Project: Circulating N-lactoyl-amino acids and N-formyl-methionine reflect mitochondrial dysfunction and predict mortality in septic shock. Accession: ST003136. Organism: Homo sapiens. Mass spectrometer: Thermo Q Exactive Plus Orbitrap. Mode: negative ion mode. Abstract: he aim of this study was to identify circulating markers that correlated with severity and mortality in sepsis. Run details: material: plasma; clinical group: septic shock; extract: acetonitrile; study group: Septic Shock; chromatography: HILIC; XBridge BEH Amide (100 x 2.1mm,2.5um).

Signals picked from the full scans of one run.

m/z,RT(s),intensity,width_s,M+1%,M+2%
82.003,349,9.0e5,9,-,-
209.004,349,7.6e5,36,-,-
545.045,349,7.4e5,7,-,-
985.009,349,7.2e5,20,33,-
463.043,349,6.6e5,6,-,-
687.070,349,6.1e5,5,-,-
299.036,349,6.0e5,3,-,-
217.033,349,5.4e5,6,-,-
222.910,349,4.3e5,21,-,-
305.204,349,4.1e5,8,-,-
129.019,349,3.9e5,7,-,-
386.774,349,3.4e5,20,-,-
76.257,349,3.3e5,33,-,-
768.021,349,3.3e5,9,-,-
832.983,349,3.1e5,6,-,-
223.133,349,3.0e5,9,-,-
79.451,349,2.9e5,9,-,-
97.027,349,2.8e5,13,-,-
850.024,349,2.8e5,8,-,-
223.006,349,2.6e5,7,-,-
386.993,349,2.5e5,32,-,-
472.037,349,2.5e5,15,-,-
813.016,349,2.5e5,7,-,-
140.108,349,2.1e5,16,-,-
263.020,349,2.0e5,11,-,-
374.015,349,2.0e5,7,-,-
659.001,349,1.9e5,8,-,-
920.046,349,1.9e5,13,-,-
223.032,350,8.2e5,32,-,-
387.047,350,7.8e5,13,-,-
305.000,350,3.4e5,13,-,-
862.003,350,3.0e5,16,-,-
809.023,350,2.7e5,15,-,-
739.502,350,2.6e5,7,-,-
873.985,350,2.3e5,6,-,-
417.037,350,2.2e5,7,-,-
554.040,350,2.1e5,18,-,-
280.979,350,1.9e5,32,-,-
371.015,350,1.7e5,16,-,-
673.029,350,1.7e5,15,-,-
576.998,350,1.4e5,9,-,-
305.042,351,1.1e6,33,-,-
117.019,351,9.4e5,6,-,-
305.009,351,8.4e5,29,-,-
401.130,351,8.2e5,6,-,-
140.992,351,7.5e5,9,-,-
223.011,351,7.3e5,33,-,-
116.972,351,7.0e5,34,-,-
961.047,351,7.0e5,18,36,-
305.198,351,6.8e5,9,-,-
70.340,351,6.5e5,10,-,-
780.000,351,6.4e5,7,-,-
483.133,351,5.2e5,3,-,-
223.129,351,4.4e5,25,-,-
387.277,351,3.9e5,17,-,-
121.045,351,3.0e5,5,-,-
686.018,351,2.5e5,6,-,-
914.986,351,2.4e5,7,-,-
469.002,351,2.3e5,9,-,-
838.043,351,1.9e5,13,88,-
140.009,351,1.8e5,9,-,-
469.369,351,1.7e5,9,-,-
82.114,351,1.2e5,8,-,-
117.259,351,1.1e5,18,-,-
141.029,352,7.7e5,18,-,-
798.046,352,6.7e5,17,-,-
880.048,352,4.4e5,11,-,-
221.004,352,4.1e5,5,-,-
308.031,352,3.1e5,21,-,-
710.480,352,2.2e5,8,-,-
73.002,352,1.6e5,14,-,-
125.993,352,1.2e5,22,-,-
577.059,353,1.2e6,7,16,-
661.042,353,1.1e6,6,17,-
141.036,353,9.1e5,14,-,-
659.062,353,5.8e5,6,-,-
907.051,353,4.3e5,7,-,-
683.023,353,2.7e5,6,-,-
619.020,353,2.4e5,20,-,-
305.083,353,1.6e5,16,-,-
70.789,353,1.4e5,5,-,-
444.985,353,1.3e5,20,-,-
71.159,353,9.9e4,14,-,-
801.087,354,1.0e6,7,-,-
559.122,354,9.1e5,5,-,-
743.045,354,7.7e5,6,-,-
825.048,354,6.8e5,6,-,-
641.125,354,6.8e5,6,-,-
146.059,354,6.6e5,6,-,-
125.036,354,5.1e5,7,-,-
228.062,354,4.9e5,6,-,-
579.039,354,4.6e5,6,-,-
883.090,354,4.5e5,6,-,-
723.129,354,3.9e5,5,-,-
101.072,354,2.7e5,5,-,-
109.041,354,2.5e5,10,-,-
322.113,356,4.1e5,6,-,-
79.451,356,2.5e5,5,-,-
318.069,357,1.3e6,8,-,-
258.047,357,1.2e6,7,-,-
141.007,357,1.1e6,13,-,-
340.051,357,9.0e5,8,-,-
176.044,357,7.1e5,9,-,-
422.054,357,6.0e5,8,-,-
304.846,357,4.8e5,20,-,-
482.074,357,4.6e5,6,-,-
272.087,357,3.4e5,3,-,-
701.023,357,2.5e5,16,-,-
141.964,357,2.0e5,18,-,-
289.012,357,1.7e5,17,-,-
82.003,358,8.2e5,11,-,-
350.045,358,6.8e5,7,-,-
400.072,358,6.6e5,7,-,-
141.041,358,6.1e5,13,-,-
517.061,358,5.7e5,7,-,-
713.025,358,5.7e5,6,-,-
141.004,358,5.0e5,28,-,-
504.057,358,3.6e5,7,-,-
795.028,358,3.5e5,6,-,-
275.097,358,3.0e5,6,-,-
571.000,358,2.4e5,6,-,-
406.994,358,2.3e5,7,-,-
488.998,358,2.3e5,6,-,-
353.055,359,1.1e6,7,-,-
271.052,359,1.1e6,7,-,-
435.058,359,9.2e5,7,-,-
113.036,359,6.2e5,5,-,-
268.042,359,5.7e5,6,-,-
112.052,359,5.3e5,29,-,-
432.048,359,5.3e5,7,-,-
324.991,359,5.1e5,6,-,-
541.062,359,4.8e5,8,-,-
239.078,359,3.5e5,8,-,-
514.051,359,3.3e5,7,-,-
114.020,359,3.1e5,13,-,-
599.065,359,2.9e5,7,-,-
142.014,359,2.2e5,24,-,-
72.009,359,2.0e5,17,-,-
126.017,359,1.5e5,21,-,-
295.052,360,1.2e6,8,-,-
377.056,360,9.1e5,8,-,-
235.031,360,3.2e5,6,-,-
153.028,360,2.8e5,7,-,-
623.065,360,2.8e5,9,-,-
142.027,360,2.3e5,8,-,-
317.034,360,2.3e5,7,-,-
211.031,360,2.2e5,7,-,-
399.037,360,2.2e5,5,-,-
481.041,360,2.2e5,5,-,-
362.982,360,2.1e5,31,-,-
116.018,360,1.9e5,13,-,-
596.054,360,1.9e5,7,-,-
172.034,360,1.4e5,6,-,-
486.007,360,1.2e5,9,-,-
459.059,361,7.6e5,7,-,-
116.072,361,4.5e5,7,-,-
154.012,361,2.9e5,7,-,-
236.016,361,2.0e5,14,-,-
124.006,361,1.6e5,33,-,-
196.034,361,1.3e5,5,-,-
237.049,362,1.0e6,6,-,-
140.993,362,7.3e5,10,-,-
141.042,362,5.4e5,7,-,-
357.042,362,5.3e5,7,-,-
401.055,362,3.0e5,3,-,-
439.045,362,2.9e5,5,-,-
241.093,362,1.9e5,8,-,-
417.037,362,1.8e5,9,-,-
319.052,364,6.1e5,5,-,-
183.014,364,2.3e5,18,-,-
174.037,364,2.0e5,18,-,-
238.093,364,1.7e5,20,-,-
101.011,364,1.7e5,22,-,-
521.048,364,1.4e5,5,-,-
90.019,364,1.3e5,18,-,-
407.597,365,4.8e5,7,-,-
496.040,365,3.2e5,5,-,-
307.115,366,1.2e6,6,-,-
332.034,366,9.0e5,5,-,-
131.083,366,9.0e5,6,-,-
228.049,366,8.4e5,6,-,-
338.095,366,6.3e5,6,-,-
414.037,366,5.0e5,6,-,-
389.118,366,4.8e5,5,-,-
420.098,366,4.6e5,5,-,-
313.135,366,3.8e5,6,-,-
418.588,366,3.5e5,7,-,-
250.081,366,3.3e5,6,-,-
168.078,366,3.2e5,9,-,-
102.056,366,2.6e5,5,-,-
471.121,366,2.6e5,5,-,-
290.024,366,2.5e5,3,-,-
74.025,366,2.5e5,6,-,-
395.138,366,2.0e5,5,-,-
429.579,366,1.7e5,6,-,-
584.104,366,1.1e5,6,-,-
123.026,366,1.0e5,6,-,-
119.017,367,6.0e5,12,-,-
449.109,367,4.3e5,5,-,-
386.592,367,3.3e5,8,42,-
173.057,367,3.1e5,6,-,-
343.125,367,2.0e5,9,-,-
195.039,367,1.7e5,6,-,-
341.109,368,1.3e6,10,-,-
483.133,368,7.0e5,11,-,-
401.130,368,6.5e5,7,-,-
221.067,368,5.3e5,26,-,-
423.112,368,4.3e5,13,-,-
874.485,368,1.8e5,10,-,-
141.050,368,1.6e5,9,-,-
140.998,369,1.0e6,28,-,-
303.070,369,3.3e5,10,-,-
553.988,369,2.9e5,13,-,-
397.582,369,2.0e5,8,-,-
304.965,369,1.6e5,14,-,-
628.478,371,3.4e5,15,-,-
741.005,371,2.0e5,7,-,-
722.461,371,1.8e5,10,-,-
774.941,371,1.6e5,14,-,-
82.114,371,1.1e5,17,-,-
668.977,372,1.0e6,9,47,-
264.016,372,9.5e5,18,-,-
223.009,372,8.9e5,34,-,-
452.014,372,8.2e5,10,-,-
450.980,372,5.1e5,21,-,-
304.850,372,4.6e5,9,-,-
100.010,372,4.2e5,22,-,-
739.502,372,4.0e5,7,-,-
860.995,372,3.4e5,9,-,-
386.778,372,2.8e5,9,-,-
575.496,372,2.7e5,8,-,-
132.030,372,2.6e5,13,-,-
802.954,372,2.5e5,13,-,-
469.002,372,2.1e5,15,-,-
354.016,372,2.1e5,5,-,-
955.987,372,2.0e5,8,-,-
920.045,372,1.7e5,5,-,-
590.968,372,1.5e5,17,-,-
886.466,372,1.4e5,6,-,-
681.961,372,1.4e5,10,-,-
123.956,372,1.4e5,10,-,-
140.999,373,7.5e5,9,-,-
532.983,373,6.7e5,20,-,-
862.003,373,5.0e5,6,-,-
657.499,373,4.5e5,7,-,-
885.965,373,4.4e5,9,-,-
833.485,373,3.7e5,6,-,-
792.484,373,3.4e5,7,-,-
914.986,373,3.2e5,5,-,-
884.956,373,3.1e5,15,-,-
856.944,373,2.9e5,9,-,-
79.451,373,2.6e5,8,-,-
850.023,373,2.6e5,7,-,-
686.018,373,2.1e5,9,-,-
673.028,373,2.0e5,6,-,-
815.945,373,1.8e5,9,-,-
844.964,374,1.2e6,9,27,-
141.036,374,1.2e6,10,-,-
697.998,374,1.2e6,9,15,-
709.979,374,1.1e6,9,-,-
750.980,374,9.8e5,8,49,-
127.997,374,9.4e5,33,-,-
985.008,374,9.1e5,8,22,-
791.981,374,8.6e5,7,-,-
82.003,374,8.5e5,6,-,-
455.014,374,8.4e5,33,-,-
961.047,374,7.2e5,7,33,-
780.000,374,7.2e5,8,49,-
586.974,374,6.8e5,9,39,-
70.340,374,6.8e5,8,-,-
778.992,374,6.4e5,9,-,-
873.985,374,5.6e5,7,-,-
710.481,374,4.4e5,8,-,-
635.992,374,4.2e5,8,-,-
688.973,374,4.2e5,10,-,-
698.499,374,4.0e5,7,44,-
534.017,374,3.8e5,7,-,-
387.282,374,3.8e5,9,-,-
729.976,374,3.6e5,8,-,-
545.973,374,3.4e5,10,-,-
809.021,374,3.4e5,5,-,-
113.993,374,2.9e5,13,-,-
639.956,374,2.6e5,11,-,-
96.759,374,2.5e5,31,-,-
73.002,374,2.4e5,7,-,-
897.945,374,2.1e5,7,-,-
782.958,374,2.1e5,10,-,-
115.076,374,2.0e5,213,-,-
331.000,374,1.8e5,10,-,-
565.969,374,1.7e5,18,-,-
73.001,374,1.5e5,9,-,-
272.013,374,1.4e5,17,-,-
215.010,374,1.2e5,359,-,-
99.039,374,1.1e5,7,-,-
762.961,375,1.1e6,8,15,-
627.976,375,1.0e6,11,-,-
614.986,375,9.8e5,22,-,-
926.967,375,9.1e5,10,19,-
696.989,375,8.4e5,12,-,-
680.957,375,8.0e5,11,-,-
832.983,375,7.9e5,7,-,-
594.990,375,6.0e5,6,-,-
721.958,375,4.3e5,11,-,-
616.497,375,4.3e5,9,-,-
803.962,375,4.2e5,9,-,-
533.991,375,4.1e5,9,-,-
647.972,375,4.1e5,10,-,-
81.991,375,3.6e5,22,-,-
155.033,375,3.1e5,34,-,-
616.019,375,2.7e5,31,-,-
966.959,375,2.4e5,15,90,-
763.463,375,2.3e5,10,70,-
868.925,375,1.9e5,6,-,-
117.259,375,1.5e5,7,-,-
142.996,376,7.8e5,38,-,-
368.977,376,5.1e5,18,-,-
606.971,376,4.4e5,5,-,-
598.955,376,3.1e5,18,-,-
108.007,376,2.1e5,22,-,-
265.017,376,1.8e5,14,-,-
115.040,376,1.7e5,555,-,-
442.993,376,1.7e5,5,-,-
700.954,376,1.6e5,15,-,-
91.030,376,1.3e5,21,-,-
87.009,377,8.4e5,3,-,-
119.017,377,8.4e5,6,-,-
85.005,377,5.7e5,54,-,-
113.024,377,5.6e5,16,-,-
117.018,377,2.0e5,12,-,-
516.951,377,1.6e5,13,-,-
136.052,377,1.4e5,12,-,-
343.125,377,9.9e4,6,-,-
107.046,379,1.3e6,5,-,-
94.981,379,1.3e6,6,-,-
581.044,379,1.1e6,5,29,20
155.002,379,9.2e5,26,-,-
165.040,379,9.0e5,13,-,-
172.958,379,7.7e5,3,-,-
104.036,379,5.6e5,5,-,-
325.125,379,5.6e5,3,-,-
181.072,379,5.4e5,6,-,-
663.047,379,5.2e5,5,-,-
71.014,379,4.4e5,19,-,-
125.024,379,4.3e5,5,-,-
127.051,379,4.1e5,6,-,-
99.009,379,3.9e5,5,-,-
128.035,379,3.6e5,11,-,-
75.009,379,3.6e5,544,-,-
286.974,379,3.5e5,14,-,-
261.059,379,3.2e5,6,-,-
143.035,379,3.0e5,29,-,-
96.009,379,3.0e5,32,-,-
621.037,379,3.0e5,5,-,-
84.009,379,2.8e5,5,-,-
166.984,379,2.7e5,10,-,-
113.036,379,2.7e5,12,-,-
182.032,379,2.7e5,16,-,-
687.008,379,2.5e5,5,-,-
72.993,379,2.5e5,11,-,-
347.003,379,2.4e5,9,-,-
159.030,379,2.3e5,3,-,-
539.034,379,2.2e5,5,-,-
262.104,379,2.1e5,6,-,-
177.041,379,2.1e5,7,-,-
427.126,379,2.1e5,3,-,-
76.970,379,2.0e5,5,-,-
72.009,379,1.9e5,12,-,-
131.083,379,1.9e5,6,-,-
176.044,379,1.9e5,8,-,-
80.012,379,1.8e5,13,-,-
242.052,379,1.8e5,5,-,-
74.025,379,1.8e5,26,-,-
97.030,379,1.8e5,15,-,-
605.005,379,1.7e5,6,-,-
769.013,379,1.6e5,3,-,-
357.030,379,1.5e5,5,-,-
270.943,379,1.4e5,13,-,-
434.949,379,1.3e5,5,-,-
303.009,379,1.3e5,3,-,-
90.019,379,1.2e5,30,-,-
465.061,379,1.0e5,3,-,-
343.062,379,9.6e4,5,-,-
100.986,380,5.8e5,7,-,-
515.098,380,5.7e5,5,-,-
649.095,380,5.5e5,5,51,32
146.046,380,5.2e5,6,-,-
155.046,380,4.8e5,13,-,-
204.971,380,4.1e5,14,-,-
443.080,380,4.1e5,5,-,-
671.077,380,4.0e5,4,54,-
132.030,380,3.5e5,11,-,-
693.059,380,3.2e5,5,58,-
255.233,380,2.3e5,128,-,-
457.031,380,1.5e5,5,-,-
449.100,380,1.3e5,5,-,-
158.939,380,1.3e5,4,-,-
413.146,380,1.0e5,6,-,-
230.013,380,9.5e4,11,-,-
78.265,380,9.4e4,5,-,-
348.998,380,8.8e4,6,-,-
